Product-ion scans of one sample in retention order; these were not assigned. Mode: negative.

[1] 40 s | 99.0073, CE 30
55.017[22], 71.012[26], 99.007[100]

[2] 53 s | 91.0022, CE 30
50.465[100]

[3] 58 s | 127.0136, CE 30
55.017[4], 82.028[41], 83.049[24], 84.044[28], 85.028[6], 109.049[5], 127.014[100]

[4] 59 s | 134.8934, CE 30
92.024[16], 99.925[1], 107.035[1], 134.893[100]

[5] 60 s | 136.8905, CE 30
92.049[2], 93.033[43], 94.028[3], 99.924[1], 136.891[100]

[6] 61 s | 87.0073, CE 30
50.788[2], 51.882[2], 59.012[12], 87.007[100]

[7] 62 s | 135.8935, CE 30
92.024[91], 92.049[11], 93.027[10], 93.033[42], 93.044[6], 99.924[9], 108.044[8], 135.894[100]

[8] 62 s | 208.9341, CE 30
50.487[84], 50.951[74], 51.038[78], 51.804[76], 53.583[69], 62.777[100], 66.033[95], 87.307[100]

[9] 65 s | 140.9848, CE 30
58.943[8], 69.033[12], 95.012[10], 96.008[35], 96.044[20], 97.028[9], 97.064[10], 97.930[38], 98.023[100], 99.924[14], 100.039[21]

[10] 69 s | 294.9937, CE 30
111.007[100], 112.010[4], 116.927[10], 136.987[4], 138.986[5], 154.998[12], 199.005[12], 276.821[47], 277.821[10], 294.995[16]

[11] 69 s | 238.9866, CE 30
69.033[16], 80.964[54], 85.028[14], 111.007[13], 112.015[43], 113.023[100], 116.927[3], 157.013[63], 158.924[75], 194.996[7], 212.102[3], 223.029[5], 238.987[15]

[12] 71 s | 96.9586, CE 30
79.956[3], 96.959[100]

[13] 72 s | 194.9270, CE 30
96.959[100]

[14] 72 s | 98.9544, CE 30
81.952[2], 98.954[100]

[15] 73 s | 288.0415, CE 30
71.012[3], 115.002[3], 158.014[3], 159.010[7], 172.029[42], 173.026[100], 288.042[41]

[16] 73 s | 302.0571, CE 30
85.028[5], 101.023[4], 129.018[19], 172.029[38], 173.025[94], 302.057[100]

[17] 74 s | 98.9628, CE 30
81.952[15], 98.962[100]

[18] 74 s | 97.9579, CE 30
79.956[100], 97.958[57]

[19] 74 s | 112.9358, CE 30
57.033[1], 68.994[19], 69.033[2], 78.957[1], 79.956[13], 80.962[1], 85.028[3], 112.936[100]

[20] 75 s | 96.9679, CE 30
78.958[100], 79.956[25]

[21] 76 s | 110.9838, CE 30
78.958[100], 110.984[6]

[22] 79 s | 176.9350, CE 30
78.958[100], 158.924[35], 176.935[51]

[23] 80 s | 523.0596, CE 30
74.023[4], 96.959[94], 105.995[5], 120.011[5], 128.034[23], 143.045[16], 146.044[3], 160.006[8], 169.061[5], 175.017[10], 179.045[10], 182.093[3], 197.056[12], 203.049[6], 210.088[5], 226.083[6], 241.060[4], 254.079[16], 272.089[37], 286.052[7], 304.061[100], 305.065[7], 306.077[25], 425.082[5]

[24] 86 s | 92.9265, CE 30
50.383[3], 55.628[4], 57.444[4], 58.447[3], 65.901[4], 67.230[3], 72.216[4], 92.927[100]

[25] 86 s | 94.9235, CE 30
50.019[4], 56.488[4], 68.157[5], 69.129[5], 74.233[4], 83.045[5], 94.924[100]

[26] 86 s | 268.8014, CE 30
89.023[100], 157.011[4], 201.038[12]

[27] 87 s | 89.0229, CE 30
71.012[3], 87.007[2], 89.023[100]

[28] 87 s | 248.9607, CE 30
112.984[100]

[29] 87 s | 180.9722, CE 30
112.984[100], 124.006[25]

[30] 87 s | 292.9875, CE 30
89.023[100], 112.984[9], 124.006[4], 157.011[46]

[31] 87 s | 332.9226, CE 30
112.984[100]

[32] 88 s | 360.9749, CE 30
78.958[6], 89.023[56], 112.984[26], 124.006[12], 156.027[6], 157.011[100]

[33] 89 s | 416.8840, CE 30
112.984[100], 128.034[5], 180.972[5], 196.022[5]

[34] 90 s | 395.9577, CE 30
102.955[12], 104.952[4], 112.984[38], 118.049[10], 124.006[100], 176.008[8], 191.994[61]

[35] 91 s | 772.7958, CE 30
112.984[100], 180.972[35], 248.961[41], 316.948[5]

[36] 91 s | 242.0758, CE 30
89.023[6], 104.952[4], 110.023[7], 131.081[100], 132.085[8], 156.077[6], 157.060[4], 168.042[3], 173.104[50], 174.087[10], 174.107[10]

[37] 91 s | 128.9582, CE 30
87.017[100]

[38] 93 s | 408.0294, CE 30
102.955[15], 104.953[9], 112.984[100], 131.081[6], 173.103[43], 241.092[8]

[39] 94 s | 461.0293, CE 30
104.953[5], 112.984[100], 131.081[4], 173.103[48], 241.092[24]

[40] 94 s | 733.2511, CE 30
112.984[100], 128.958[5], 180.972[26]

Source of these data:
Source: Mus musculus
MS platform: Thermo Q Exactive Orbitrap
Method: negative mode
Treatment: sham surgery
Material: kidney
Time: day 21 after surgery
Strain: C57BL/6
Title: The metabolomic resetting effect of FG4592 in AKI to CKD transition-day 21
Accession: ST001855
